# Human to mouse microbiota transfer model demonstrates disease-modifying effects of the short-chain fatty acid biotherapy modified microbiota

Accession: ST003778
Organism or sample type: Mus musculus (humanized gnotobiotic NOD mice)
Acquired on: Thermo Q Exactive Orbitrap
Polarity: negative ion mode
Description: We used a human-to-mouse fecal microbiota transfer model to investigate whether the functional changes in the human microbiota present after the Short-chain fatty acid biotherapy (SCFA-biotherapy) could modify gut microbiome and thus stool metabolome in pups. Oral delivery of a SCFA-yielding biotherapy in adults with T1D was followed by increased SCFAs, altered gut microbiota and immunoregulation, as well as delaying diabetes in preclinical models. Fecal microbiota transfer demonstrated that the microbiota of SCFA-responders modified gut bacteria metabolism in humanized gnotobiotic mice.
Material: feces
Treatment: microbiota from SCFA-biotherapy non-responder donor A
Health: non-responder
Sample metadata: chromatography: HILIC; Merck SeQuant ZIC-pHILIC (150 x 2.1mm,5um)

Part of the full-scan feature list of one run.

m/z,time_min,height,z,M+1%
160.991,8.23,3.4e5,-,-
295.130,8.25,1.4e6,-,-
115.040,8.25,1.3e6,-,-
162.056,8.25,8.3e5,-,-
152.072,8.25,4.8e5,-,-
223.072,8.25,3.9e5,-,-
377.134,8.25,3.4e5,-,-
140.035,8.25,3.4e5,-,-
205.017,8.25,3.4e5,-,-
296.077,8.25,3.2e5,-,-
301.037,8.25,2.8e5,-,-
211.028,8.26,1.9e6,-,-
285.057,8.26,1.5e6,-,-
288.081,8.26,7.4e5,-,-
267.018,8.26,5.4e5,-,-
127.003,8.26,4.1e5,-,-
226.108,8.26,4.0e5,-,-
152.035,8.26,3.7e5,-,-
256.093,8.26,3.6e5,-,-
255.071,8.26,3.6e5,-,-
293.067,8.26,3.6e5,-,-
258.961,8.28,3.8e5,-,-
439.172,8.28,3.6e5,-,-
337.092,8.28,3.1e5,-,-
290.067,8.28,3.0e5,-,-
504.292,8.28,2.9e5,-,-
167.035,8.29,1.8e6,-,-
161.034,8.29,8.0e5,-,-
163.007,8.29,5.3e5,-,-
302.125,8.29,2.7e5,-,-
182.028,8.29,2.6e5,-,-
229.091,8.29,2.5e5,-,-
298.069,8.31,2.1e6,-,-
145.014,8.31,1.8e6,-,-
224.067,8.31,6.4e5,-,-
379.175,8.31,6.3e5,-,-
405.250,8.31,5.9e5,-,-
399.082,8.31,5.5e5,-,-
399.272,8.31,4.1e5,-,-
271.130,8.31,3.6e5,-,-
237.077,8.31,3.1e5,-,-
116.072,8.31,2.7e5,-,-
141.019,8.32,1.1e6,-,-
276.110,8.32,9.6e5,-,-
226.018,8.32,6.9e5,-,-
331.083,8.32,5.1e5,-,-
241.035,8.32,3.7e5,-,-
181.098,8.32,3.4e5,-,-
85.029,8.32,3.0e5,-,-
97.029,8.32,3.0e5,-,-
381.131,8.32,2.9e5,-,-
181.017,8.32,2.7e5,-,-
149.072,8.32,2.6e5,-,-
289.566,8.34,5.2e5,-,-
304.104,8.34,2.9e5,-,-
185.603,8.34,2.7e5,-,-
161.031,8.36,1.2e6,-,-
161.023,8.36,1.0e6,-,-
161.064,8.36,8.1e5,-,-
450.140,8.36,3.5e5,-,-
239.067,8.36,3.0e5,-,-
350.184,8.36,3.0e5,-,-
378.177,8.36,2.9e5,-,-
111.009,8.36,2.7e5,-,-
234.088,8.36,2.5e5,-,-
126.067,8.37,7.3e5,-,-
298.571,8.37,7.3e5,-,-
271.094,8.37,6.3e5,-,-
372.214,8.37,4.2e5,-,-
376.153,8.37,4.1e5,-,-
297.110,8.37,4.0e5,-,-
379.123,8.37,3.4e5,-,-
280.119,8.37,3.2e5,-,-
377.087,8.37,2.8e5,-,-
293.114,8.37,2.5e5,-,-
160.033,8.39,5.2e5,-,-
229.082,8.39,4.0e5,-,-
300.072,8.39,3.9e5,-,-
360.104,8.39,3.9e5,-,-
318.066,8.39,3.1e5,-,-
316.067,8.39,2.8e5,-,-
371.062,8.39,2.6e5,-,-
579.135,8.40,1.0e6,-,-
256.236,8.40,4.6e5,-,-
265.119,8.40,3.1e5,-,-
186.049,8.40,3.1e5,-,-
287.023,8.40,3.0e5,-,-
121.029,8.40,2.9e5,-,-
411.093,8.40,2.3e5,-,-
175.061,8.42,8.3e5,-,-
316.103,8.42,5.2e5,-,-
276.145,8.42,4.4e5,-,-
369.118,8.42,4.0e5,-,-
285.131,8.42,3.7e5,-,-
359.115,8.42,3.7e5,-,-
349.091,8.42,3.6e5,-,-
186.041,8.42,3.5e5,-,-
350.072,8.42,3.4e5,-,-
257.103,8.42,2.4e5,-,-
273.134,8.42,2.4e5,-,-
289.064,8.45,1.6e6,-,-
103.040,8.45,9.2e5,-,-
281.126,8.45,5.4e5,-,-
233.012,8.45,3.6e5,-,-
398.139,8.45,3.2e5,-,-
169.014,8.45,2.6e5,-,-
293.087,8.45,2.5e5,-,-
276.074,8.45,2.4e5,-,-
183.030,8.46,1.8e6,-,-
216.051,8.46,1.7e6,-,-
371.266,8.46,1.5e6,-,-
283.064,8.46,1.2e6,2,29
136.991,8.46,6.6e5,-,-
309.110,8.46,4.1e5,-,-
335.079,8.46,3.0e5,-,-
580.138,8.46,3.0e5,-,-
486.210,8.46,2.8e5,-,-
367.151,8.46,2.6e5,-,-
383.127,8.48,4.4e5,-,-
377.134,8.48,2.9e5,-,-
385.114,8.49,2.4e6,1,20
197.082,8.49,4.2e5,-,-
453.101,8.49,4.2e5,-,-
349.161,8.49,3.6e5,-,-
279.135,8.49,2.6e5,-,-
303.144,8.49,2.6e5,-,-
212.093,8.51,2.1e6,-,-
155.071,8.51,8.3e5,-,-
272.060,8.51,4.5e5,-,-
157.087,8.51,4.2e5,-,-
358.150,8.51,4.1e5,-,-
244.046,8.51,3.4e5,-,-
228.051,8.51,2.3e5,-,-
315.168,8.52,6.3e5,-,-
372.269,8.52,4.1e5,-,-
389.108,8.52,3.9e5,-,-
356.094,8.52,3.8e5,-,-
248.078,8.52,3.5e5,-,-
185.082,8.52,3.4e5,-,-
253.083,8.52,3.3e5,-,-
239.067,8.52,3.2e5,-,-
248.104,8.52,2.9e5,-,-
232.083,8.54,1.7e6,-,-
348.117,8.54,1.4e6,-,-
399.100,8.54,8.3e5,-,-
291.072,8.54,4.0e5,-,-
376.103,8.54,3.7e5,-,-
173.053,8.55,1.6e6,-,-
335.137,8.55,4.6e5,-,-
557.146,8.55,3.8e5,-,-
275.125,8.55,3.2e5,-,-
184.025,8.55,3.2e5,-,-
249.088,8.57,1.2e6,-,-
190.073,8.57,1.1e6,-,-
217.083,8.57,9.5e5,-,-
299.125,8.57,7.0e5,-,-
270.110,8.57,6.6e5,-,-
306.146,8.57,6.0e5,-,-
129.056,8.57,5.8e5,-,-
158.046,8.57,3.9e5,-,-
313.141,8.57,3.9e5,-,-
255.071,8.57,3.0e5,-,-
165.067,8.57,3.0e5,-,-
210.041,8.57,2.9e5,-,-
235.119,8.57,2.7e5,-,-
142.051,8.58,1.7e6,-,-
221.012,8.58,8.5e5,-,-
262.120,8.58,6.1e5,-,-
386.146,8.58,5.2e5,-,-
178.051,8.58,5.1e5,-,-
215.066,8.58,4.7e5,-,-
337.140,8.58,4.1e5,-,-
157.070,8.58,3.9e5,-,-
339.120,8.58,3.8e5,-,-
201.067,8.58,3.2e5,-,-
169.098,8.58,3.0e5,-,-
192.067,8.60,2.2e6,-,-
317.114,8.60,1.2e6,-,-
206.997,8.60,1.1e6,-,-
385.143,8.60,9.7e5,-,-
219.087,8.60,6.0e5,-,-
236.092,8.60,5.8e5,-,-
111.009,8.60,5.4e5,-,-
219.006,8.60,5.2e5,-,-
303.108,8.60,3.1e5,-,-
349.119,8.60,2.8e5,-,-
219.124,8.60,2.4e5,-,-
156.030,8.60,2.3e5,-,-
282.146,8.61,3.3e5,-,-
248.114,8.61,2.6e5,-,-
111.020,8.63,1.1e6,-,-
318.118,8.63,4.8e5,-,-
351.156,8.63,4.4e5,-,-
173.555,8.63,4.2e5,-,-
563.143,8.63,3.6e5,-,-
191.083,8.63,2.7e5,-,-
465.151,8.63,2.6e5,-,-
221.057,8.63,2.5e5,-,-
430.135,8.63,2.5e5,-,-
261.062,8.64,1.3e6,-,-
290.067,8.64,5.4e5,-,-
287.125,8.64,4.9e5,-,-
251.103,8.64,4.9e5,-,-
421.132,8.64,3.7e5,-,-
398.144,8.64,3.5e5,-,-
293.114,8.64,3.4e5,-,-
279.062,8.64,3.2e5,-,-
478.733,8.64,3.1e5,-,-
413.156,8.64,3.1e5,-,-
306.098,8.64,2.8e5,-,-
244.072,8.64,2.5e5,-,-
218.103,8.66,2.2e6,-,-
597.145,8.66,1.6e6,1,33
292.140,8.66,1.6e6,-,-
163.040,8.66,1.1e6,-,-
357.118,8.66,5.3e5,-,-
379.124,8.66,4.7e5,-,-
411.141,8.66,3.8e5,-,-
375.129,8.66,3.5e5,-,-
235.072,8.66,3.3e5,-,-
267.123,8.66,2.8e5,-,-
171.078,8.66,2.5e5,-,-
123.902,8.67,1.3e6,-,-
198.041,8.67,5.6e5,-,-
260.086,8.67,5.4e5,-,-
238.108,8.67,3.4e5,-,-
212.104,8.67,3.3e5,-,-
397.162,8.67,3.3e5,-,-
240.099,8.67,2.7e5,-,-
335.078,8.67,2.5e5,-,-
96.045,8.69,5.3e5,-,-
381.130,8.69,4.2e5,-,-
295.064,8.69,3.5e5,-,-
111.045,8.69,3.3e5,-,-
137.035,8.69,3.0e5,-,-
162.077,8.69,2.9e5,-,-
293.034,8.69,2.6e5,-,-
202.108,8.70,2.3e6,-,-
287.093,8.70,2.1e6,1,16
165.042,8.70,1.5e6,-,-
285.061,8.70,8.2e5,-,-
478.231,8.70,5.6e5,-,-
283.047,8.70,2.8e5,-,-
739.496,8.70,2.6e5,-,-
301.056,8.70,2.5e5,-,-
591.135,8.70,2.4e5,-,-
214.081,8.70,2.4e5,-,-
246.098,8.72,1.5e6,-,-
298.092,8.72,9.0e5,-,-
272.114,8.72,7.0e5,-,-
197.057,8.72,3.9e5,-,-
161.072,8.72,3.2e5,-,-
285.134,8.72,2.9e5,-,-
238.036,8.72,2.9e5,-,-
244.130,8.73,2.1e6,-,-
191.002,8.73,1.5e6,-,-
345.178,8.73,5.8e5,-,-
409.119,8.73,5.3e5,-,-
177.067,8.73,4.1e5,-,-
309.146,8.73,3.6e5,-,-
202.044,8.73,2.9e5,-,-
132.067,8.73,2.9e5,-,-
320.079,8.73,2.8e5,-,-
166.054,8.75,1.0e6,-,-
401.107,8.75,9.0e5,-,-
335.137,8.75,3.8e5,-,-
204.033,8.75,3.5e5,-,-
356.134,8.75,2.8e5,-,-
342.091,8.75,2.7e5,-,-
87.045,8.75,2.7e5,-,-
380.098,8.76,9.1e5,-,-
306.119,8.76,4.7e5,-,-
227.023,8.76,4.0e5,-,-
317.033,8.76,3.5e5,-,-
304.152,8.76,3.5e5,-,-
383.160,8.76,3.4e5,-,-
432.150,8.76,2.9e5,-,-
121.029,8.76,2.4e5,-,-
331.102,8.78,1.8e6,-,-
161.059,8.78,5.5e5,-,-
266.089,8.78,5.0e5,-,-
215.129,8.78,3.4e5,-,-
223.046,8.78,3.2e5,-,-
347.146,8.78,3.0e5,-,-
117.019,8.78,2.8e5,-,-
206.083,8.78,2.5e5,-,-
175.025,8.79,2.3e6,-,-
177.023,8.79,1.9e6,-,-
182.082,8.79,1.2e6,-,-
293.176,8.79,9.4e5,-,-
324.072,8.79,2.4e5,-,-
408.115,8.81,1.7e6,-,-
206.047,8.81,1.4e6,-,-
163.050,8.81,1.0e6,-,-
161.035,8.81,4.9e5,-,-
296.077,8.81,4.5e5,-,-
161.059,8.82,8.1e5,-,-
376.152,8.82,3.8e5,-,-
426.142,8.82,3.1e5,-,-
397.162,8.82,3.0e5,-,-
204.059,8.82,2.6e5,-,-
349.140,8.82,2.5e5,-,-
203.112,8.82,2.3e5,-,-
227.104,8.82,2.3e5,-,-
181.018,8.84,2.0e6,-,-
161.023,8.84,1.0e6,-,-
161.072,8.84,8.4e5,-,-
117.056,8.84,8.0e5,-,-
222.069,8.84,5.7e5,-,-
220.084,8.84,4.7e5,-,-
90.971,8.84,2.6e5,-,-
181.050,8.85,1.8e6,-,-
99.045,8.85,1.2e6,-,-
202.029,8.85,1.1e6,-,-
165.030,8.85,9.9e5,-,-
160.007,8.85,6.7e5,-,-
372.189,8.85,3.2e5,-,-
278.115,8.85,2.6e5,-,-
174.077,8.87,1.3e6,-,-
161.031,8.87,8.2e5,-,-
205.017,8.87,8.2e5,-,-
143.071,8.87,3.1e5,-,-
390.106,8.87,2.4e5,-,-
212.056,8.88,2.0e6,-,-
157.014,8.88,2.0e6,-,-
355.150,8.88,9.4e5,1,27
108.045,8.88,6.9e5,-,-
161.064,8.88,5.3e5,-,-
161.082,8.88,3.0e5,-,-
323.097,8.88,2.4e5,-,-
337.057,8.88,2.4e5,-,-
113.024,8.90,2.2e6,-,-
161.021,8.90,7.3e5,-,-
307.103,8.90,4.1e5,-,-
276.087,8.90,3.2e5,-,-
219.051,8.91,1.1e6,-,-
368.099,8.91,3.7e5,-,-
580.138,8.91,2.7e5,-,-
140.035,8.91,2.5e5,-,-
346.114,8.93,8.1e5,-,-
298.106,8.93,6.5e5,-,-
344.182,8.93,3.3e5,-,-
206.075,8.93,3.3e5,-,-
235.119,8.93,2.5e5,-,-
193.017,8.94,1.6e6,-,-
154.062,8.94,9.3e5,-,-
281.066,8.94,7.3e5,-,-
109.029,8.94,5.1e5,-,-
383.163,8.94,4.1e5,-,-
274.141,8.94,4.1e5,-,-
217.035,8.94,3.2e5,-,-
279.135,8.94,2.7e5,-,-
465.151,8.94,2.4e5,-,-
195.089,8.96,1.0e6,-,-
230.066,8.96,6.4e5,-,-
318.066,8.96,6.0e5,-,-
167.038,8.96,5.1e5,-,-
236.079,8.96,4.5e5,-,-
144.030,8.96,3.8e5,-,-
381.166,8.96,3.2e5,-,-
429.103,8.96,3.1e5,-,-
509.272,8.96,3.1e5,-,-
304.082,8.96,3.0e5,-,-
304.152,8.96,2.6e5,-,-
183.066,8.97,2.4e6,1,12
147.066,8.97,2.0e6,-,-
188.056,8.97,1.6e6,-,-
227.003,8.97,7.9e5,-,-
145.066,8.97,7.1e5,-,-
437.156,8.97,6.0e5,-,-
264.018,8.97,4.3e5,-,-
378.167,8.97,3.9e5,-,-
254.115,8.97,3.7e5,-,-
344.105,8.97,3.1e5,-,-
204.042,8.97,2.8e5,-,-
85.029,8.97,2.6e5,-,-
229.098,8.99,7.6e5,-,-
130.051,8.99,7.6e5,-,-
341.135,8.99,4.9e5,-,-
637.140,8.99,4.0e5,-,-
351.039,8.99,4.0e5,-,-
449.106,8.99,4.0e5,-,-
315.121,8.99,3.6e5,-,-
261.110,8.99,2.8e5,-,-
382.162,9.00,1.7e6,-,-
226.011,9.00,1.2e6,-,-
486.210,9.00,3.2e5,-,-
356.147,9.00,3.0e5,-,-
190.062,9.00,3.0e5,-,-
267.018,9.00,2.8e5,-,-
147.030,9.00,2.7e5,-,-
293.114,9.00,2.7e5,-,-
161.059,9.00,2.4e5,-,-
209.056,9.00,2.3e5,-,-
267.098,9.04,1.1e6,-,-
166.052,9.04,8.3e5,-,-
283.566,9.04,3.2e5,-,-
258.061,9.04,2.9e5,-,-
129.019,9.05,8.3e5,-,-
177.077,9.05,7.1e5,-,-
